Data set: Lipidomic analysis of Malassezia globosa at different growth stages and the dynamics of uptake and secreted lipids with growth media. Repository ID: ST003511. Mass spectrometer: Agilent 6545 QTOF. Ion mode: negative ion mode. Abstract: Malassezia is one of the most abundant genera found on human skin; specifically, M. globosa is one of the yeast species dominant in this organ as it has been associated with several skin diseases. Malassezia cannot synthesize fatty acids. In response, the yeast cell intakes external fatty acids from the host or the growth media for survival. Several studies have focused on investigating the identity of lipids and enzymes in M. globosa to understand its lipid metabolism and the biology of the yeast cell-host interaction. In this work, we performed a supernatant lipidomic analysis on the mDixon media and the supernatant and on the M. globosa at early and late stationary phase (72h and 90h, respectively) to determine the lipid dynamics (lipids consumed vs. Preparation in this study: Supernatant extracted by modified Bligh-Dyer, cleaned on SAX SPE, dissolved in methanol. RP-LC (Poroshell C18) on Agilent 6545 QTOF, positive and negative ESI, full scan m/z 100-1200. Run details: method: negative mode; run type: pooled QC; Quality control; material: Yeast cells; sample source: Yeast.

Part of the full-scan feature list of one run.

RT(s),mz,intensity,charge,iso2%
1281,418.326,1.3e3,-,-
1281,313.218,1.1e3,-,-
1281,239.060,2.9e3,-,-
1281,447.314,2.0e3,-,-
1281,416.326,2.0e3,-,-
1281,428.271,1.7e3,-,-
1281,444.322,1.2e3,-,-
1281,527.448,1.2e3,-,-
1281,1499.157,1.1e3,1,-
1281,509.317,1.0e3,-,-
1282,165.041,2.5e3,-,-
1282,458.318,2.0e3,-,-
1282,291.052,1.9e3,-,-
1282,472.316,1.5e3,-,-
1282,313.079,1.5e3,-,-
1282,1455.336,1.4e3,1,-
1282,274.060,1.3e3,-,-
1282,527.450,1.2e3,-,-
1282,248.972,1.1e3,-,-
1282,501.362,1.1e3,-,-
1282,260.008,1.1e3,-,-
1282,371.067,1.1e3,-,-
1282,399.312,1.0e3,-,-
1282,761.600,2.9e3,1,47
1282,456.303,2.4e3,-,-
1282,218.053,1.7e3,-,-
1282,1440.193,1.6e3,-,-
1282,445.318,3.2e3,-,-
1282,566.382,1.7e3,1,-
1282,275.057,1.4e3,-,-
1282,297.048,1.2e3,-,-
1282,431.300,1.1e3,-,-
1282,202.002,1.0e3,-,-
1283,290.055,1.3e3,-,-
1283,413.309,1.2e3,-,-
1283,144.053,1.2e3,-,-
1283,769.621,1.0e3,-,-
1283,105.017,1.9e3,-,-
1283,1503.157,1.1e3,-,-
1284,446.320,1.3e3,-,-
1285,134.865,1.3e3,-,-
1288,157.012,1.4e3,-,-
1289,104.001,1.0e3,-,-
1290,128.998,1.6e3,-,-
1294,297.154,1.2e3,-,-
1295,163.003,1.1e3,-,-
1298,531.318,2.1e3,-,-
1298,1670.399,1.9e3,-,-
1298,1678.395,1.1e3,1,-
1300,224.029,1.4e3,-,-
1300,501.307,1.1e3,-,-
1300,157.013,1.3e3,-,-
1300,1767.442,1.0e3,1,97
1301,312.173,1.0e3,-,-
1301,1021.216,1.0e3,2,-
1301,1833.434,1.5e3,-,-
1302,1834.436,2.8e3,1,-
1302,1020.717,1.3e3,-,-
1303,147.009,1.7e3,-,-
1303,162.007,1.3e3,-,-
1303,191.016,1.3e3,-,-
1304,218.031,1.0e3,-,-
1306,446.317,1.0e3,-,-
1307,340.204,1.1e3,-,-
1308,825.630,1.2e3,-,-
1308,1531.354,2.3e3,1,37
1308,1527.356,1.7e3,-,-
1308,190.019,1.5e3,-,-
1308,485.317,3.0e3,-,-
1308,1644.348,2.0e3,1,67
1308,297.048,1.7e3,-,-
1309,1528.356,2.7e3,1,-
1309,1641.352,1.7e3,1,-
1309,1530.355,3.1e3,-,-
1309,157.014,1.1e3,-,-
1309,174.007,1.3e3,-,-
1311,206.014,1.0e3,-,-
1312,530.321,1.4e3,-,-
1312,458.301,1.1e3,-,-
1313,516.324,2.1e3,-,-
1314,218.929,1.5e3,-,-
1314,118.996,1.4e3,-,-
1314,461.328,1.3e3,-,-
1314,843.747,1.1e3,-,-
1314,157.012,1.0e3,-,-
1315,103.002,2.8e3,-,-
1315,321.212,1.1e3,-,-
1316,116.928,1.4e3,-,-
1316,514.326,2.9e3,-,-
1316,415.318,1.9e3,-,-
1317,429.303,1.7e3,-,-
1317,755.625,1.9e3,-,-
1317,824.632,1.1e3,-,-
1317,143.901,2.2e3,-,-
1318,175.004,1.6e3,-,-
1318,462.314,1.2e3,-,-
1318,309.174,1.0e3,-,-
1319,490.316,1.2e3,-,-
1319,321.213,1.0e3,-,-
1320,501.307,1.0e3,-,-
